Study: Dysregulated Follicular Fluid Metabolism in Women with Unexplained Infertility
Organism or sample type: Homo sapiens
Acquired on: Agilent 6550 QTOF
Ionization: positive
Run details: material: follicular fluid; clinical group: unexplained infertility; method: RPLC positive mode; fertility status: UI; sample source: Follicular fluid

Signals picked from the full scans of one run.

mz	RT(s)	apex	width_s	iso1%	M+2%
489.244	388	3.8e3	29	-	-
473.107	388	3.4e3	56	-	-
488.337	388	3.1e3	16	-	-
458.234	388	2.9e3	135	-	-
177.163	388	2.9e3	30	-	-
488.303	388	2.8e3	14	-	-
484.291	388	2.7e3	23	-	-
564.240	388	2.6e3	29	-	-
202.178	388	2.0e3	23	-	-
548.360	391	1.6e4	13	-	-
281.137	391	9.9e3	32	-	-
438.315	391	8.0e3	23	-	-
103.054	391	7.2e3	65	-	-
199.146	391	6.3e3	33	-	-
295.116	391	5.6e3	32	-	-
485.270	391	5.5e3	35	-	-
269.164	391	5.5e3	32	-	-
740.284	391	4.9e3	16	-	-
453.165	391	4.7e3	32	-	-
494.255	391	4.0e3	26	-	-
104.061	391	3.3e3	19	-	-
374.242	391	2.9e3	13	-	-
459.220	391	2.7e3	19	-	-
203.105	391	2.5e3	42	-	-
263.198	391	2.5e3	35	-	-
440.211	391	2.2e3	16	-	-
247.166	391	1.9e3	77	-	-
474.282	394	1.3e4	32	35	-
611.481	394	1.2e4	13	-	-
366.262	394	1.1e4	38	-	-
477.264	394	1.1e4	13	-	-
190.125	394	9.8e3	16	-	-
346.292	394	9.7e3	26	-	-
425.154	394	7.6e3	66	-	-
504.276	394	7.4e3	35	39	-
501.324	394	6.5e3	13	-	-
224.199	394	6.3e3	32	-	-
244.225	394	5.8e3	35	-	-
133.064	394	4.3e3	119	-	-
354.262	394	3.8e3	48	-	-
385.163	394	3.3e3	49	-	-
500.297	394	2.2e3	13	-	-
373.174	394	2.1e3	19	-	-
102.046	394	2.0e3	55	-	-
317.210	397	1.4e4	26	23	-
143.001	397	1.2e4	434	-	-
107.085	397	1.2e4	51	-	-
201.053	397	1.1e4	32	-	-
402.297	397	8.5e3	16	-	-
267.121	397	6.9e3	58	-	-
290.267	397	6.6e3	35	-	-
403.172	397	5.8e3	52	-	-
221.152	397	5.6e3	58	-	-
153.126	397	5.5e3	32	-	-
285.215	397	4.2e3	42	-	-
161.095	397	4.0e3	58	-	-
200.200	397	4.0e3	28	-	-
162.127	397	3.5e3	26	-	-
481.403	397	2.6e3	22	-	-
419.230	397	2.6e3	44	-	-
225.183	397	2.4e3	55	-	-
214.215	397	2.0e3	23	-	-
205.194	397	1.9e3	28	-	-
343.291	400	1.3e4	25	-	-
331.129	400	1.2e4	28	19	-
240.230	400	8.8e3	25	-	-
431.239	400	4.5e3	39	-	-
221.117	400	4.1e3	48	-	-
371.206	400	2.9e3	25	-	-
175.015	400	2.9e3	29	-	-
241.202	400	2.8e3	25	-	-
530.292	400	2.8e3	22	-	-
322.239	400	2.5e3	28	-	-
225.186	400	2.2e3	32	-	-
388.301	400	2.0e3	16	-	-
162.111	400	2.0e3	54	-	-
311.198	404	8.8e3	68	-	-
648.376	404	8.4e3	12	-	-
325.142	404	8.1e3	32	-	-
653.331	404	6.5e3	12	-	-
441.785	404	6.0e3	16	61	-
571.318	404	5.6e3	28	-	-
195.080	404	5.5e3	28	-	-
374.285	404	5.2e3	38	-	-
243.209	404	3.4e3	35	-	-
265.178	404	3.0e3	90	-	-
526.358	404	2.9e3	16	-	-
538.333	404	2.8e3	25	-	-
319.223	404	2.5e3	48	-	-
177.067	404	2.3e3	25	-	-
535.032	404	2.1e3	12	-	-
499.308	407	1.4e4	9	-	-
121.101	407	1.4e4	55	-	-
288.251	407	1.2e4	34	24	-
370.199	407	1.1e4	32	29	-
311.219	407	8.2e3	41	-	-
251.069	407	8.1e3	29	-	-
223.074	407	6.7e3	29	-	-
167.083	407	6.3e3	41	-	-
321.241	407	3.7e3	51	-	-
179.083	407	3.5e3	55	-	-
249.111	407	2.7e3	54	-	-
150.133	407	2.3e3	28	-	-
272.257	410	1.2e4	31	20	-
351.212	410	7.9e3	34	-	-
347.124	410	4.9e3	31	-	-
165.069	410	4.6e3	78	-	-
429.188	410	4.3e3	52	-	-
469.180	410	3.4e3	47	-	-
255.172	410	3.3e3	79	-	-
318.297	413	1.5e4	31	17	-
362.304	413	1.5e4	36	-	-
386.288	413	1.2e4	62	-	-
412.286	413	7.3e3	16	-	-
223.133	413	5.5e3	39	-	-
466.313	413	4.9e3	25	-	-
449.146	413	4.9e3	39	-	-
358.199	413	4.0e3	28	-	-
152.063	413	3.8e3	132	-	-
229.155	413	3.7e3	133	-	-
447.344	413	3.4e3	30	-	-
488.294	413	2.8e3	53	-	-
178.077	413	2.0e3	25	-	-
336.220	413	1.7e3	19	-	-
356.184	413	1.7e3	22	-	-
133.085	416	1.2e4	42	-	-
119.049	416	1.1e4	98	-	-
679.507	416	8.8e3	9	-	-
339.227	416	8.7e3	35	-	-
692.402	416	7.6e3	13	-	-
161.131	416	6.4e3	139	-	-
636.411	416	6.3e3	12	-	-
171.116	416	5.9e3	103	-	-
257.224	416	5.3e3	36	-	-
518.308	416	5.0e3	37	54	-
288.288	416	4.7e3	42	-	-
155.084	416	4.0e3	139	-	-
169.101	416	3.5e3	87	-	-
116.106	416	2.7e3	84	-	-
535.286	416	2.5e3	19	-	-
214.251	416	2.3e3	30	-	-
424.268	416	2.1e3	19	-	-
419.314	416	1.9e3	16	-	-
265.142	416	1.9e3	22	-	-
560.361	420	1.4e4	12	-	-
131.084	420	8.5e3	115	-	-
543.334	420	8.3e3	13	-	-
395.254	420	6.4e3	47	-	-
215.178	420	6.3e3	93	-	-
233.188	420	5.9e3	119	-	-
187.147	420	5.2e3	136	-	-
129.068	420	5.1e3	106	-	-
397.233	420	5.0e3	36	-	-
209.128	420	4.2e3	42	-	-
440.311	420	3.6e3	16	-	-
186.220	420	3.5e3	15	-	-
297.132	420	3.4e3	62	-	-
211.146	420	3.3e3	143	-	-
223.095	420	3.2e3	66	-	-
333.202	420	3.0e3	93	-	-
215.141	420	2.8e3	194	-	-
414.237	422	1.5e4	36	-	-
273.218	422	1.3e4	103	23	-
145.100	422	1.2e4	138	14	-
369.180	422	9.8e3	36	-	-
173.131	422	7.8e3	106	-	-
201.162	422	6.5e3	79	-	-
469.291	422	5.7e3	31	-	-
392.276	422	5.2e3	57	-	-
213.162	422	5.0e3	103	-	-
280.212	422	4.3e3	35	-	-
142.076	422	3.7e3	109	-	-
245.188	422	3.7e3	97	-	-
241.157	422	3.4e3	72	-	-
197.131	422	3.2e3	91	-	-
313.119	422	2.9e3	23	-	-
156.092	422	1.7e3	16	-	-
159.116	425	1.1e4	112	-	-
239.177	425	9.1e3	42	27	-
585.267	425	9.0e3	36	39	-
141.069	425	8.8e3	109	-	-
457.224	425	6.1e3	36	-	-
189.162	425	4.5e3	142	-	-
237.111	425	4.2e3	44	-	-
163.111	425	3.9e3	204	-	-
183.115	425	3.2e3	97	-	-
379.151	425	2.7e3	43	-	-
453.184	425	2.7e3	50	-	-
225.161	425	2.2e3	52	-	-
513.233	425	2.0e3	22	-	-
475.283	425	1.8e3	12	-	-
359.215	425	1.7e3	23	-	-
440.275	429	9.8e3	35	-	-
414.332	429	8.0e3	12	-	-
269.207	429	5.4e3	43	-	-
736.428	429	4.9e3	14	-	-
116.060	429	4.2e3	132	-	-
360.206	429	4.0e3	14	-	-
441.267	429	3.3e3	37	-	-
558.288	429	3.3e3	35	-	-
164.143	429	3.0e3	22	-	-
474.325	429	2.8e3	31	-	-
139.038	431	1.0e4	37	-	-
385.293	431	1.0e4	32	-	-
604.387	431	8.7e3	14	-	-
402.225	431	7.5e3	69	32	-
492.312	431	1.6e3	17	-	-
434.342	436	5.6e3	22	-	-
207.064	436	2.8e3	34	-	-
667.235	436	2.5e3	26	-	-
327.079	436	2.4e3	25	-	-
226.215	436	2.4e3	23	-	-
519.307	436	2.0e3	17	-	-
363.109	436	2.0e3	23	-	-
491.364	436	1.8e3	17	-	-
310.200	439	1.0e4	53	-	-
696.433	439	9.7e3	12	-	-
473.319	439	9.1e3	39	-	-
317.113	439	7.3e3	37	-	-
355.261	439	5.5e3	41	-	-
377.196	439	3.5e3	34	-	-
524.249	439	2.1e3	23	-	-
340.208	442	9.8e3	12	-	-
733.460	442	6.4e3	34	50	-
312.158	442	6.3e3	62	-	-
373.271	442	4.1e3	53	-	-
463.161	442	2.3e3	17	-	-
163.074	442	2.3e3	54	-	-
479.194	442	2.2e3	23	-	-
469.251	442	2.0e3	23	-	-
430.224	442	1.9e3	32	-	-
313.233	445	1.3e4	27	-	-
449.324	445	7.9e3	32	-	-
388.303	445	7.5e3	44	26	-
422.253	445	4.7e3	34	-	-
389.265	445	3.7e3	81	-	-
508.219	445	2.1e3	25	-	-
375.287	445	1.8e3	62	-	-
471.305	448	1.4e4	37	-	-
464.360	448	1.0e4	36	29	-
453.295	448	9.5e3	71	-	-
203.178	448	8.8e3	36	-	-
361.233	448	6.3e3	40	-	-
431.276	448	6.1e3	37	-	-
494.282	448	6.0e3	30	37	-
291.251	448	4.9e3	34	-	-
607.261	448	4.4e3	43	57	-
396.291	448	3.0e3	25	-	-
130.068	448	2.3e3	20	-	-
380.275	448	2.1e3	27	-	-
450.320	453	1.4e4	32	33	34
495.377	453	1.2e4	27	32	-
492.381	453	9.8e3	24	27	67
444.249	453	7.4e3	37	31	-
151.110	453	6.3e3	54	-	-
399.189	453	5.5e3	32	-	-
336.308	453	5.4e3	32	-	-
311.230	453	5.4e3	77	-	-
371.196	453	3.5e3	30	-	-
371.235	453	2.9e3	13	-	-
458.330	453	2.6e3	31	-	-
488.270	453	2.5e3	27	-	-
285.254	453	2.4e3	32	-	-
552.240	453	1.8e3	13	-	-
275.174	453	1.7e3	36	-	-
313.161	453	1.7e3	28	-	-
235.204	456	1.3e4	47	21	-
133.100	456	9.7e3	129	-	-
221.188	456	7.9e3	40	-	-
384.308	456	6.3e3	68	-	-
273.183	456	5.9e3	68	-	-
327.230	456	5.4e3	58	-	-
332.275	456	5.3e3	40	-	-
330.203	456	3.8e3	34	-	-
239.147	456	3.3e3	88	-	-
466.350	456	3.1e3	40	-	-
416.250	456	3.0e3	34	-	-
328.239	456	2.5e3	55	-	-
383.206	456	2.4e3	23	-	-
451.279	456	2.3e3	34	-	-
626.350	456	2.0e3	17	-	-
433.324	459	1.4e4	71	33	-
476.261	459	1.2e4	34	32	-
464.280	459	8.0e3	34	42	-
283.240	459	7.4e3	51	26	-
315.157	459	6.3e3	26	-	-
534.311	459	4.6e3	75	-	-
454.303	459	4.0e3	77	-	-
536.330	459	2.4e3	55	-	-
388.206	459	2.3e3	30	-	-
532.319	459	2.2e3	30	-	-
280.262	463	9.2e3	45	26	-
459.272	463	8.9e3	41	-	-
384.234	463	7.7e3	21	29	-
457.274	463	7.1e3	34	31	-
480.351	463	5.0e3	31	-	-
373.234	463	3.5e3	45	-	-
144.100	463	3.0e3	71	-	-
523.301	463	2.9e3	13	-	-
339.170	463	2.4e3	19	-	-
769.532	463	2.1e3	18	-	-
380.334	466	8.6e3	35	-	-
247.204	466	7.4e3	39	-	-
165.126	466	6.5e3	55	-	-
296.255	466	3.4e3	34	-	-
200.200	466	2.9e3	23	-	-
467.277	466	2.8e3	51	-	-
338.265	466	2.8e3	26	-	-
434.242	466	2.7e3	90	-	-
259.167	466	2.5e3	69	-	-
466.290	466	2.4e3	31	-	-
431.208	466	2.2e3	24	-	-
299.199	466	2.1e3	40	-	-
320.255	466	1.8e3	27	-	-
387.180	469	1.3e4	78	-	-
293.207	469	1.0e4	58	25	-
268.261	469	6.8e3	75	-	-
237.220	469	5.9e3	63	-	-
492.367	469	5.7e3	28	-	-
545.314	469	3.4e3	13	-	-
219.209	469	3.3e3	63	-	-
406.276	469	3.2e3	23	-	-
353.206	469	3.1e3	58	-	-
462.316	469	3.0e3	16	-	-
199.167	469	3.0e3	51	-	-
504.321	469	2.8e3	35	-	-
347.254	469	2.5e3	40	-	-
395.359	469	2.4e3	20	-	-
177.163	469	2.2e3	51	-	-
364.283	469	2.2e3	30	-	-
476.329	469	2.1e3	41	-	-
437.338	469	1.9e3	16	-	-
229.194	469	1.9e3	23	-	-
371.321	473	1.2e4	31	-	-
457.326	473	9.1e3	78	-	-
751.507	473	7.0e3	64	-	-
267.173	473	5.0e3	34	-	-
447.203	473	5.0e3	24	-	-
113.106	473	2.4e3	133	-	-
509.391	473	2.2e3	13	-	-
265.213	473	1.9e3	75	-	-
490.349	476	1.2e4	41	32	-
272.256	476	8.9e3	41	-	-
301.214	476	8.5e3	34	-	-
401.286	476	6.8e3	28	-	-
217.193	476	5.3e3	72	-	-
258.277	476	5.2e3	50	-	-
175.147	476	4.5e3	152	-	-
261.219	476	3.9e3	53	-	-
311.192	476	3.8e3	37	-	-
473.250	476	3.8e3	31	-	-
585.425	476	3.7e3	24	-	-
161.095	476	3.1e3	40	-	-
363.249	476	2.8e3	35	-	-
195.134	476	2.4e3	34	-	-
269.188	479	1.2e4	50	26	-
428.282	479	6.5e3	65	-	-
424.358	479	5.5e3	44	-	-
410.323	479	5.1e3	34	-	-
362.320	479	5.1e3	31	-	-
257.224	479	4.9e3	54	-	-
302.222	479	3.2e3	24	-	-
387.248	479	3.1e3	45	-	-
162.112	479	2.4e3	48	-	-
343.329	479	2.3e3	37	-	-
462.349	479	2.1e3	34	-	-
317.208	483	1.3e4	44	25	-
121.064	483	4.4e3	68	-	-
522.447	483	4.0e3	38	-	-
326.267	483	2.8e3	24	-	-
351.248	483	2.7e3	45	-	-
280.210	483	1.9e3	34	-	-
303.230	487	1.3e4	78	27	-
340.282	487	9.5e3	41	-	-
243.173	487	9.2e3	41	-	-
147.116	487	6.6e3	142	-	-
450.293	487	4.8e3	30	-	-
428.332	487	4.5e3	40	-	-
438.352	487	4.5e3	28	-	-
476.272	487	4.2e3	43	-	-
346.328	487	4.1e3	44	-	-
752.509	487	3.4e3	68	-	-
355.202	487	3.0e3	28	-	-
307.223	487	3.0e3	68	-	-
356.238	487	2.8e3	65	-	-
405.259	487	2.5e3	24	-	-
411.325	487	2.4e3	21	-	-
130.066	487	2.3e3	31	-	-
223.167	487	2.1e3	38	-	-
319.223	490	1.0e4	50	-	-
251.199	490	6.4e3	44	-	-
548.245	490	6.2e3	31	-	-
354.298	490	5.7e3	37	-	-
298.272	490	5.3e3	34	-	-
384.330	490	5.1e3	44	-	-
366.298	490	4.9e3	81	-	-
285.220	490	4.2e3	68	-	-
256.298	490	4.1e3	37	-	-
352.245	490	3.9e3	35	-	-
307.189	490	3.8e3	24	-	-
